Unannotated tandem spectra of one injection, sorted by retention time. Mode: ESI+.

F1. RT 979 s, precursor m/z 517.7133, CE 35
243.0853[24]
283.3406[38]
371.1046[19]
444.7579[100]
481.3320[39]
490.0176[14]
496.5618[84]

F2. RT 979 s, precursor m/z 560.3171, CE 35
375.0807[15]
516.7477[30]
518.9371[25]
538.7819[7]
541.8506[100]
542.6978[7]
558.7590[42]

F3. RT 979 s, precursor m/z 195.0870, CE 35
137.9281[100]
153.9397[18]
167.0686[5]
173.8543[4]
176.9802[17]

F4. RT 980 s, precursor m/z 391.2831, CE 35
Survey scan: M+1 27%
149.0446[99]
149.9672[27]
166.8670[85]
167.8929[29]
261.8225[16]
279.0995[18]
279.9774[100]
281.1485[13]
287.0696[18]
324.1076[24]
344.1042[61]
346.9966[10]
351.1738[51]
375.1018[56]

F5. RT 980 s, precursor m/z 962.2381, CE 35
259.9788[15]
333.9652[9]
916.3062[25]
943.8023[12]
953.5588[100]

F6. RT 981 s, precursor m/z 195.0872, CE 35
132.9052[6]
137.9396[100]
150.8813[6]
153.9624[4]
176.9913[13]

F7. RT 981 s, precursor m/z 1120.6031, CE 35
295.2261[39]
654.1768[56]
674.3528[95]
678.0854[100]
757.3364[87]
807.1383[24]
934.7963[15]
990.1941[48]
1066.7122[70]

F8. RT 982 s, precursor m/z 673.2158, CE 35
655.3603[41]
663.6687[100]

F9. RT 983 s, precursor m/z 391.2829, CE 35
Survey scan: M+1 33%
149.0158[86]
150.0491[29]
167.1268[40]
167.9777[27]
213.1398[14]
262.1427[25]
280.0954[100]
346.1061[22]
347.1349[55]
350.8788[25]
367.9380[14]
373.8039[33]
374.8759[18]
380.2258[54]

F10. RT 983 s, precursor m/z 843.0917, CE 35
266.7532[14]
298.1556[26]
349.2142[14]
362.2610[5]
708.2085[17]
778.6014[100]
815.7146[100]
825.4462[13]

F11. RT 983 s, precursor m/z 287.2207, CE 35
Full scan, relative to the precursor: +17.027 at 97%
88.9586[6]
121.0650[5]
139.1830[4]
174.9647[12]
177.0322[13]
198.9779[31]
206.9125[6]
223.2022[8]
225.0668[19]
227.2142[11]
245.1802[4]
246.2342[17]
269.2398[100]
270.1045[10]

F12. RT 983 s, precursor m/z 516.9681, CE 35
316.3540[33]
424.7272[7]
461.0069[25]
474.1195[29]
492.1563[20]
498.8103[100]

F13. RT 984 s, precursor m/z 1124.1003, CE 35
699.9891[15]
892.3124[84]
971.1040[69]
992.4233[61]
1124.0970[100]

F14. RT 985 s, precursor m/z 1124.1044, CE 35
490.2039[31]
865.4755[100]
1045.5410[17]
1069.4772[33]

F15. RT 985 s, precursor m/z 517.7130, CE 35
452.3435[39]
471.8260[7]
476.0418[5]
476.7120[26]
481.7052[5]
482.4894[8]
490.8461[4]
494.2525[100]
504.4696[34]

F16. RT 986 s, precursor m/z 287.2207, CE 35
174.9985[20]
186.8227[7]
189.1302[13]
198.8523[15]
223.1645[8]
225.0397[9]
227.2461[9]
244.0887[9]
245.2659[7]
245.9831[15]
247.1327[16]
258.9104[21]
269.1963[100]
278.1324[13]

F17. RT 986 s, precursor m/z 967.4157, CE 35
837.6421[12]
931.8218[100]
958.4512[69]

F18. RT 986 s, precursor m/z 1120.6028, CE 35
523.8774[100]
1076.2734[14]

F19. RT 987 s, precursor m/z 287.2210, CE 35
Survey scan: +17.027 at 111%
135.0393[7]
137.1017[6]
151.0669[5]
160.9915[4]
189.1099[11]
198.9456[14]
205.0573[6]
224.8315[14]
229.1275[6]
245.2123[7]
246.0005[23]
259.1939[9]
269.1631[100]
270.2055[6]

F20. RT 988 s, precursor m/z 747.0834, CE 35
708.9445[100]
730.0705[76]

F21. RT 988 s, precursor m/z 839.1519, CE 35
572.9537[28]
582.1047[20]
779.7309[39]
809.9268[19]
823.3156[100]

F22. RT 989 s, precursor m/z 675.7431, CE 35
345.8456[27]
571.9803[52]
633.4976[100]

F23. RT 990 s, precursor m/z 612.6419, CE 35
357.0992[61]
418.7200[12]
483.0953[26]
524.9247[17]
582.2305[100]
592.2527[87]
600.3214[53]

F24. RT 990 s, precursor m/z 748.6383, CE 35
259.1240[83]
333.9248[99]
538.1136[48]
639.9908[96]
704.7700[100]
723.2285[58]

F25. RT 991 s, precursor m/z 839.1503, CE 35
764.6124[99]
790.8810[7]
808.6983[33]
813.7952[16]
821.0436[41]
821.8386[74]
826.0264[65]
830.0027[100]

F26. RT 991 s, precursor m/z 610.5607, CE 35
281.0095[14]
568.8657[92]
573.0589[100]
582.1646[13]
591.8690[72]
593.0209[68]

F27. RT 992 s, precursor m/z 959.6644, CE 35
485.7919[22]
941.6457[100]

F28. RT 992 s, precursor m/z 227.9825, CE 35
186.9336[100]
205.1589[12]
213.9093[16]

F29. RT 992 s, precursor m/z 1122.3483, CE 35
459.5316[4]
666.1185[9]
678.2878[26]
766.8076[5]
777.9780[7]
778.9873[8]
877.9641[40]
879.0592[8]
890.2023[40]
891.1880[5]
990.1047[100]
990.9657[22]

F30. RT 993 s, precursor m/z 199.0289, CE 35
91.0564[22]
92.9046[42]
94.9004[32]
97.0341[81]
97.9757[25]
99.8507[67]
106.9265[25]
121.0810[28]
135.1672[56]
156.9415[43]
157.9092[86]
163.0366[24]
176.0345[20]
181.2031[100]

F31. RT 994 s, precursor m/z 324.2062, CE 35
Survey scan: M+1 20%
268.2233[100]

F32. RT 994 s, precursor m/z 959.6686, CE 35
922.6395[56]
923.5187[86]
932.7582[75]
942.0071[100]

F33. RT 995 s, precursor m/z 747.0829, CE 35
650.8620[51]
675.5300[78]
694.2373[66]
706.0897[21]
729.5215[100]

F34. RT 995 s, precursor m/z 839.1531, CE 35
748.2702[86]
760.0221[46]
794.6882[100]
832.4850[84]

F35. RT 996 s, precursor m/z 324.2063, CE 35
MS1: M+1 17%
212.1021[3]
268.1427[100]

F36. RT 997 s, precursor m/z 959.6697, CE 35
350.7745[100]
433.0676[95]
539.4601[51]

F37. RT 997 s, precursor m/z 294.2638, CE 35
249.0110[100]
253.9132[9]
276.0359[7]

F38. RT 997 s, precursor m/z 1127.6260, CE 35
553.3949[100]
626.1498[35]

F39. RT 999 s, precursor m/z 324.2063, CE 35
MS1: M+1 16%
268.1812[100]

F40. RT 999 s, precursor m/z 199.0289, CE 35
82.9723[17]
93.0531[39]
97.1178[17]
106.9106[43]
111.0338[44]
114.1386[17]
121.0216[24]
128.0538[16]
136.1513[17]
152.0791[17]
157.0638[19]
157.9255[57]
162.9874[61]
181.0612[100]

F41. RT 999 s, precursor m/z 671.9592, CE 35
361.7390[29]
657.6630[100]
668.6044[88]

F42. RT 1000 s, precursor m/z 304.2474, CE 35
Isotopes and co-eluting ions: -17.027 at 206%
198.9859[60]
261.0712[9]
262.9207[78]
263.9000[46]
277.1448[14]
281.8950[20]
286.2484[68]
286.9089[100]
292.6906[18]

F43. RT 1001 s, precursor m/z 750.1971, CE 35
588.9799[22]
614.9921[19]
712.3340[13]
721.6811[20]
723.6728[100]
736.5778[8]

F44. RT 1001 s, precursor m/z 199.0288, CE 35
68.9485[39]
80.9979[21]
83.0253[25]
92.9609[29]
95.1273[26]
96.9052[42]
111.0384[41]
113.9866[26]
120.9148[20]
123.0191[21]
128.9505[18]
156.1390[21]
163.0496[35]
181.1266[100]

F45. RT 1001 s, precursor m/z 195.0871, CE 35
132.8650[4]
137.9777[100]
151.1651[5]
153.9756[5]
177.0993[12]

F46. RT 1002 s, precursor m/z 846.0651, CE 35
226.7913[95]
747.4277[45]
809.2997[100]
828.5456[61]

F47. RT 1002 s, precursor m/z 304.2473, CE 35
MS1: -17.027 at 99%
96.0095[16]
199.0871[17]
218.9306[14]
227.9357[3]
258.7191[5]
261.8232[21]
262.9343[32]
264.0529[14]
270.0570[14]
285.7503[7]
286.9007[100]

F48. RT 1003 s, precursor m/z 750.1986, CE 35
318.0146[24]
705.3475[42]
726.6550[100]
729.6686[52]

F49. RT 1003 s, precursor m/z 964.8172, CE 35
612.8790[65]
882.5234[100]
938.1185[87]

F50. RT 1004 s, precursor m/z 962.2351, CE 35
341.4120[32]
943.8553[100]
954.0978[52]

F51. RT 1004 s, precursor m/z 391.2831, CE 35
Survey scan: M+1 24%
149.0363[100]
150.0276[28]
166.8901[9]
167.9336[7]
279.7785[27]
346.9713[13]
351.2329[17]

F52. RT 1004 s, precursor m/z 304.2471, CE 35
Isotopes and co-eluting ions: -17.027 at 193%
233.1703[5]
250.0338[4]
262.8807[100]
263.8657[29]
287.0802[40]

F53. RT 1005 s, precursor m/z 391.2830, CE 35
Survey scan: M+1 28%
149.0544[52]
150.1512[13]
167.0095[100]
279.2916[26]
279.9890[24]
304.8943[4]
309.1616[4]
347.0208[10]
350.9750[10]
374.3000[15]
375.0424[5]

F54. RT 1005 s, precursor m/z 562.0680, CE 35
466.1477[26]
499.1191[15]
532.0591[56]
547.7969[100]

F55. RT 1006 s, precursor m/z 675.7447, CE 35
662.9764[100]

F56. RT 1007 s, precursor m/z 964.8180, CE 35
600.3729[62]
932.7912[30]
937.3137[100]

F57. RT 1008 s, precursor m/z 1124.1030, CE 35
772.7000[26]
880.1182[29]
968.9039[100]

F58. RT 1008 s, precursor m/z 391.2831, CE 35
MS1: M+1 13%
148.9078[54]
149.9566[33]
166.9674[71]
167.9721[37]
260.1330[20]
260.9507[12]
261.9098[5]
278.9884[58]
279.9320[100]
291.7982[3]
316.0641[8]
317.6553[13]
346.0256[11]
351.8017[13]

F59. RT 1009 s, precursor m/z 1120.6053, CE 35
383.2818[7]
779.4762[74]
990.0437[13]
1065.6409[100]
1099.4087[35]

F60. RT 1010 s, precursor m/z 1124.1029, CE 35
399.8081[99]
633.4579[76]
992.3281[86]
1084.4031[100]

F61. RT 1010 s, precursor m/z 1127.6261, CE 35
377.2835[58]
464.9734[27]
737.9486[21]
750.0352[43]
1063.3606[100]

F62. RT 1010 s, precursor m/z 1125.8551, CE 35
528.8057[39]
1036.6405[100]

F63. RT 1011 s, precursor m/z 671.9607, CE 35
602.9357[74]
634.8631[96]
655.6246[100]

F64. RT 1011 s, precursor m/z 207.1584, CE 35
88.9856[8]
132.9961[41]
144.9241[20]
150.9747[100]
160.9888[6]
163.0048[5]
178.9892[9]
189.0521[27]

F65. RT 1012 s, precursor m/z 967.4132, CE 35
914.1959[100]

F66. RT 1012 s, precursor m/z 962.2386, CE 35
601.4861[34]
798.8383[70]
916.7234[31]
932.3164[12]
952.9329[100]

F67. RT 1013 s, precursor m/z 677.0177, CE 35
411.5577[97]
589.8378[100]

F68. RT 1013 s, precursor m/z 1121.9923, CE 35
439.9446[4]
575.2880[8]
667.1274[10]
693.1752[7]
766.2130[7]
777.8982[11]
790.1442[16]
877.8407[29]
879.1992[5]
890.1709[36]
899.3724[8]
971.0566[7]
990.0569[100]
991.0033[6]

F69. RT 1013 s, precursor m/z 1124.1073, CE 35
791.2002[21]
1056.9963[47]
1070.4795[65]
1072.0518[100]
1107.5001[17]

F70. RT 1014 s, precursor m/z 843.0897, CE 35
386.9461[13]
530.5236[26]
565.4147[12]
798.9541[100]

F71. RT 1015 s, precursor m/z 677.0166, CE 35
245.9960[29]
344.9476[45]
442.0875[8]
631.4246[43]
666.3278[100]

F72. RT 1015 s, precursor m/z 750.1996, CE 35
676.9583[53]
711.5692[16]
724.3541[100]
731.5879[87]
735.4370[70]
736.7635[21]

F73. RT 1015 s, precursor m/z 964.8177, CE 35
947.2888[100]

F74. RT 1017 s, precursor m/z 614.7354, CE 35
354.1237[31]
534.7542[19]
558.0666[53]
570.3569[53]
577.9033[46]
579.0906[100]
596.7391[70]
597.4191[17]

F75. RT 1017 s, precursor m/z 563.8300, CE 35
429.0418[100]
433.0145[49]
504.0615[46]
508.4423[17]
517.1665[27]
520.7745[43]
536.9480[24]
545.0464[42]
546.0859[19]

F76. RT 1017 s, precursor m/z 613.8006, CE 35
533.5633[18]
566.7859[23]
572.1216[70]
577.3063[20]
584.6303[35]
595.6668[38]
597.0493[100]

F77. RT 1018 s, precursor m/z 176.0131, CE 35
111.9764[4]
134.9999[34]
136.9798[10]
151.9977[3]
158.0027[100]
166.9363[13]
176.0133[8]

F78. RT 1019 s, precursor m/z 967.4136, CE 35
931.2796[100]
936.1096[69]

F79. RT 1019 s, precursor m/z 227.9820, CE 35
186.8581[100]

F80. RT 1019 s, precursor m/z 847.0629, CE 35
337.6704[26]
829.7955[100]

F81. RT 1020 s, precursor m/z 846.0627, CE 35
555.8975[32]
792.1469[43]
803.2446[43]
823.4970[67]
827.7827[100]

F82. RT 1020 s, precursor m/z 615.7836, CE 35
497.3384[8]
519.1219[46]
566.9194[11]
597.7352[100]

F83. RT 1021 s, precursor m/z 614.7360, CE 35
415.0118[32]
480.9507[36]
568.1713[97]
568.9059[100]
579.0452[52]
590.7971[52]
597.8073[36]

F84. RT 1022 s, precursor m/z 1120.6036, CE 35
676.4460[62]
685.7289[46]
778.0428[76]
877.7870[73]
887.7577[100]
889.8569[48]

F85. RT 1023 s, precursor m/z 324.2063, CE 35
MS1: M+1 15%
268.1324[100]

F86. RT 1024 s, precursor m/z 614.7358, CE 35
283.2712[13]
311.1116[8]
387.2394[52]
554.7202[25]
567.7156[39]
591.2344[100]

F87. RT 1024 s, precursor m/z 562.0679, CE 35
514.7962[100]
523.6300[32]

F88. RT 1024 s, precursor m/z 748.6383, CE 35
359.3378[21]
553.5676[59]
625.9531[40]
721.6146[100]
725.1638[40]
729.8735[40]
730.6508[21]
733.3252[46]

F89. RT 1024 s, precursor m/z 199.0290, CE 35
80.9600[17]
94.9501[17]
97.9344[18]
100.0651[22]
107.0609[15]
110.9334[41]
123.1254[12]
152.9537[11]
157.0699[14]
157.9798[100]
163.0512[28]
171.1973[20]
180.0146[20]
181.0247[19]

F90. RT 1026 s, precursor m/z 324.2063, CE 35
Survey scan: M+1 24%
268.2431[100]

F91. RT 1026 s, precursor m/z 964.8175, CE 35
892.1710[46]
921.5995[100]
946.7067[45]

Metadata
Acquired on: LTQ-FT (Thermo Fisher Scientific)
Sample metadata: blank or medium control
Dataset: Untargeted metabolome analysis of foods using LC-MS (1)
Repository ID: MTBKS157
